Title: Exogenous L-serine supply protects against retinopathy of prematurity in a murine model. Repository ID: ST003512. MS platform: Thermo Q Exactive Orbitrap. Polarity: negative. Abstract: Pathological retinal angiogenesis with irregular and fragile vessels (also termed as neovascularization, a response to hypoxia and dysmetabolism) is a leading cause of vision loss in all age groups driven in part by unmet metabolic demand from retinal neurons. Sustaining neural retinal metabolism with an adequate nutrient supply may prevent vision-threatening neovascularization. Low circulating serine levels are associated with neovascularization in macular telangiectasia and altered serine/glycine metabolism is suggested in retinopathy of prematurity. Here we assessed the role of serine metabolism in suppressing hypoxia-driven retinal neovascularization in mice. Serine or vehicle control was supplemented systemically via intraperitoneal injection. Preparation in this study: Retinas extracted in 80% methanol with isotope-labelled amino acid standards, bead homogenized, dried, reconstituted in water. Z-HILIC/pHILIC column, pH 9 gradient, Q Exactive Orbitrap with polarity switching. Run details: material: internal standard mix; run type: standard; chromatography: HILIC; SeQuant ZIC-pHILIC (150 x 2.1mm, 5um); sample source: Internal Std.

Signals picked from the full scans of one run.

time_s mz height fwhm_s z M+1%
878 78.390 6.7e3 41 - -
879 198.990 1.3e4 66 - -
882 108.019 2.0e4 25 - -
882 126.029 9.3e3 124 - -
882 214.072 8.3e3 52 - -
882 93.008 7.2e3 41 - -
882 193.072 7.2e3 29 - -
882 161.082 6.9e3 55 - -
882 199.072 6.4e3 18 - -
882 117.019 6.1e3 83 - -
882 99.019 5.8e3 70 - -
882 178.061 5.8e3 17 - -
882 151.061 5.8e3 21 - -
882 160.061 5.5e3 58 - -
883 94.962 2.8e4 17 - -
883 172.915 1.9e4 14 - -
883 175.061 1.8e4 15 - -
883 121.039 1.2e4 57 - -
883 198.077 1.2e4 36 - -
883 161.046 9.1e3 10 - -
883 125.034 8.0e3 47 - -
883 152.045 7.3e3 19 - -
883 134.071 6.7e3 23 - -
883 108.055 6.2e3 21 - -
884 184.061 7.9e3 23 - -
884 196.062 6.8e3 37 - -
884 166.061 5.8e3 66 - -
886 189.077 1.4e4 41 - -
886 149.046 1.3e4 17 - -
886 146.071 1.1e4 32 - -
886 210.077 7.8e3 14 - -
886 211.072 7.3e3 45 - -
886 237.088 6.9e3 36 - -
886 188.056 6.6e3 66 - -
887 260.512 6.1e3 6 - -
889 462.065 2.0e4 10 - -
889 535.083 1.8e4 11 2 38
889 269.517 6.6e3 7 - -
889 89.013 6.4e3 26 - -
889 484.047 6.0e3 7 - -
